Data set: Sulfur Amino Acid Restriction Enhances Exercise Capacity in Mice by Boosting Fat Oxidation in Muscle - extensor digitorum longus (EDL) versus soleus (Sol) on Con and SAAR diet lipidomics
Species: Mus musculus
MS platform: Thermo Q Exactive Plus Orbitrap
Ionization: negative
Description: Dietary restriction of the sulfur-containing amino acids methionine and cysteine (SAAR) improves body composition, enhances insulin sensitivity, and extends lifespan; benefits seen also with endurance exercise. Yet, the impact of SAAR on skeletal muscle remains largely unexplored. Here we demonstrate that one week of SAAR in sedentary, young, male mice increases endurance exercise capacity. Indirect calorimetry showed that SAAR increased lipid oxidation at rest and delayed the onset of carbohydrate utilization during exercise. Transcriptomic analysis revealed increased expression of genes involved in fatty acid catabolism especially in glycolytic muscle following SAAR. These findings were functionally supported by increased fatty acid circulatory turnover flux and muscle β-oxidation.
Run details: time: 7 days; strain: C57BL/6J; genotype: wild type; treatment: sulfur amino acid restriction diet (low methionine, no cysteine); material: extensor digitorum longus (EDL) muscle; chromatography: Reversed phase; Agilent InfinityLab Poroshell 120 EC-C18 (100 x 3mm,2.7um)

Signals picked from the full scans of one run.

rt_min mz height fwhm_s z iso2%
7.62 433.273 1.2e5 11 - -
7.62 389.247 1.1e5 10 - -
7.62 228.169 1.1e5 7 - -
7.62 278.148 1.1e5 10 - -
7.62 219.176 9.7e4 29 - -
7.62 269.249 9.5e4 8 - -
7.65 301.145 3.9e5 10 - -
7.65 555.391 1.9e5 49 - -
7.65 509.348 1.6e5 54 - -
7.65 295.175 1.5e5 8 - -
7.65 611.418 8.9e4 18 - -
7.67 287.223 7.2e5 24 1 -
7.67 315.161 6.7e5 11 1 -
7.67 407.188 3.5e5 18 - -
7.67 397.200 2.1e5 15 - -
7.67 285.186 1.9e5 14 - -
7.67 435.148 1.7e5 10 - -
7.67 383.143 1.6e5 20 - -
7.67 500.059 1.2e5 11 - -
7.67 435.311 1.0e5 45 - -
7.67 429.205 1.0e5 18 - -
7.67 461.270 9.3e4 24 - -
7.67 361.239 9.3e4 56 - -
7.67 588.376 9.1e4 21 - -
7.67 625.433 8.6e4 50 - -
7.69 220.147 4.9e5 10 - -
7.69 482.348 4.8e5 11 1 -
7.69 496.065 4.4e5 15 1 -
7.69 354.273 2.8e5 18 - -
7.69 231.175 2.1e5 22 - -
7.69 422.328 9.8e4 6 - -
7.69 383.316 8.3e4 6 - -
7.72 323.188 6.9e5 18 1 -
7.72 555.323 6.3e5 28 1 34
7.72 239.067 2.4e5 10 - -
7.72 323.259 2.0e5 20 - -
7.72 480.051 1.2e5 14 - -
7.72 544.350 1.1e5 32 - -
7.72 498.353 1.0e5 38 - -
7.72 512.368 1.0e5 31 - -
7.72 499.065 9.1e4 10 - -
7.74 365.270 7.0e5 15 1 -
7.74 552.331 3.5e5 15 1 -
7.74 499.365 2.6e5 50 - -
7.74 513.380 1.8e5 66 - -
7.74 553.375 1.6e5 53 - -
7.74 527.396 1.6e5 49 - -
7.74 357.301 1.6e5 20 - -
7.74 327.233 1.4e5 10 - -
7.74 478.053 1.3e5 18 - -
7.74 581.406 1.2e5 56 - -
7.74 417.278 9.7e4 17 - -
7.74 517.331 9.4e4 10 - -
7.74 701.391 9.0e4 43 - -
7.74 463.269 8.7e4 10 - -
7.74 519.279 8.2e4 13 - -
7.76 371.281 4.6e5 32 - -
7.76 355.204 3.5e5 11 - -
7.76 471.333 3.1e5 28 1 -
7.76 541.375 2.5e5 39 - -
7.76 350.233 2.1e5 7 - -
7.76 465.181 1.8e5 8 - -
7.76 382.305 1.6e5 32 - -
7.76 437.327 1.6e5 52 - -
7.76 413.195 1.4e5 13 - -
7.76 221.889 1.2e5 8 - -
7.76 476.038 1.2e5 17 - -
7.76 485.385 1.1e5 52 - -
7.76 411.158 1.1e5 20 - -
7.76 470.357 1.1e5 35 - -
7.76 492.033 1.1e5 7 - -
7.76 494.030 1.0e5 6 - -
7.76 595.422 8.6e4 50 - -
7.76 454.326 8.5e4 8 - -
7.79 627.370 4.9e5 7 1 -
7.79 478.016 4.8e5 10 - -
7.79 371.140 4.8e5 10 - -
7.79 649.351 3.5e5 7 - -
7.79 481.354 3.3e5 42 - -
7.79 611.434 3.0e5 6 - -
7.79 279.197 2.8e5 49 - -
7.79 511.364 2.6e5 52 - -
7.79 477.187 2.4e5 10 - -
7.79 585.343 2.1e5 8 - -
7.79 443.338 1.9e5 29 - -
7.79 322.239 1.7e5 7 - -
7.79 409.169 1.6e5 6 - -
7.79 373.136 1.3e5 7 - -
7.79 633.415 1.3e5 7 - -
7.79 595.312 1.2e5 11 - -
7.79 249.186 1.2e5 10 - -
7.79 303.233 1.0e5 14 - -
7.79 432.297 8.8e4 7 - -
7.81 337.206 6.9e5 21 1 -
7.81 285.244 5.4e5 27 1 -
7.81 379.248 4.3e5 28 1 -
7.81 567.296 2.6e5 11 - -
7.81 587.265 1.7e5 13 - -
7.81 398.158 1.3e5 8 - -
7.81 659.396 1.3e5 6 - -
7.81 304.200 1.3e5 13 - -
7.81 219.892 1.1e5 7 - -
7.81 391.249 1.0e5 63 - -
7.81 478.035 1.0e5 17 - -
7.81 493.354 9.6e4 53 - -
7.83 469.354 4.2e5 32 - -
7.83 379.285 3.7e5 17 1 -
7.83 372.218 1.4e5 6 - -
7.83 471.370 1.2e5 42 - -
7.83 293.140 1.2e5 17 - -
7.83 344.223 1.1e5 6 - -
7.83 372.284 1.0e5 27 - -
7.85 399.312 6.6e5 13 1 -
7.85 506.049 3.9e5 11 1 82
7.85 427.210 3.9e5 11 1 -
7.85 371.317 2.3e5 17 - -
7.85 398.326 1.6e5 8 - -
7.85 349.215 1.2e5 27 - -
7.85 514.339 1.1e5 15 - -
7.85 409.200 1.0e5 7 - -
7.85 387.275 8.7e4 10 - -
7.85 532.349 8.4e4 18 - -
7.88 458.349 7.2e5 10 1 -
7.88 303.197 4.3e5 28 - -
7.88 543.317 1.9e5 8 - -
7.88 539.396 1.8e5 49 1 -
7.88 513.309 1.7e5 14 - -
7.88 414.359 1.5e5 10 - -
7.88 310.247 1.1e5 10 - -
7.88 540.353 1.1e5 13 - -
7.88 397.159 1.0e5 17 - -
7.88 269.355 9.5e4 42 - -
7.88 273.186 9.1e4 15 - -
7.90 349.238 4.5e5 18 1 -
7.90 381.232 4.5e5 20 1 -
7.90 483.369 3.8e5 48 1 -
7.90 553.281 3.2e5 11 1 -
7.90 421.205 2.5e5 15 - -
7.90 469.284 2.3e5 17 - -
7.90 430.353 2.2e5 14 - -
7.90 329.161 1.3e5 14 - -
7.90 537.379 1.1e5 56 - -
7.90 357.171 8.8e4 7 - -
7.90 639.449 7.9e4 36 - -
7.92 485.349 6.1e5 11 1 -
7.92 311.143 3.2e5 10 - -
7.92 425.258 3.0e5 18 - -
7.92 329.212 2.4e5 59 - -
7.92 236.988 1.7e5 8 - -
7.92 301.239 1.1e5 17 - -
7.95 603.368 7.7e5 8 1 -
7.95 497.319 6.5e5 8 1 36
7.95 291.161 5.9e5 11 1 -
7.95 293.213 4.7e5 49 - -
7.95 447.326 2.2e5 7 - -
7.95 403.262 2.0e5 11 - -
7.95 383.317 1.9e5 18 - -
7.95 461.342 1.6e5 7 - -
7.95 569.406 1.6e5 46 - -
7.95 801.550 1.5e5 6 - -
7.95 579.323 1.4e5 6 - -
7.95 507.348 1.3e5 8 - -
7.95 449.290 1.2e5 15 - -
7.95 983.713 1.2e5 6 - -
7.95 524.338 1.2e5 7 - -
7.95 631.470 1.0e5 10 - -
7.95 238.985 1.0e5 7 - -
7.95 551.395 9.8e4 36 - -
7.95 431.243 9.2e4 8 - -
7.95 333.156 8.8e4 6 - -
7.95 443.244 8.7e4 7 - -
7.95 253.144 8.2e4 24 - -
7.97 313.275 7.9e5 11 1 -
7.97 703.407 3.5e5 10 1 -
7.97 451.343 3.1e5 27 1 -
7.97 363.219 1.7e5 77 - -
7.97 373.046 1.7e5 13 - -
7.97 457.354 1.6e5 31 - -
7.97 634.444 1.6e5 13 - -
7.97 607.424 1.5e5 17 - -
7.97 581.297 1.4e5 7 - -
7.97 531.273 1.4e5 7 - -
7.97 263.950 1.3e5 69 - -
7.97 584.272 1.3e5 7 - -
7.97 660.350 1.1e5 20 - -
7.99 455.338 8.0e5 20 1 -
7.99 602.346 6.0e5 17 - -
7.99 476.338 2.8e5 11 1 -
7.99 431.293 1.6e5 17 - -
7.99 500.278 1.3e5 13 - -
7.99 537.358 1.1e5 14 - -
7.99 475.284 1.0e5 10 - -
7.99 479.315 9.2e4 7 - -
8.02 417.211 2.0e5 24 - -
8.02 495.369 1.6e5 56 - -
8.02 452.294 1.2e5 8 - -
8.02 285.187 1.1e5 13 - -
8.02 294.216 1.0e5 36 - -
8.02 313.166 9.8e4 95 - -
8.02 269.073 9.6e4 41 - -
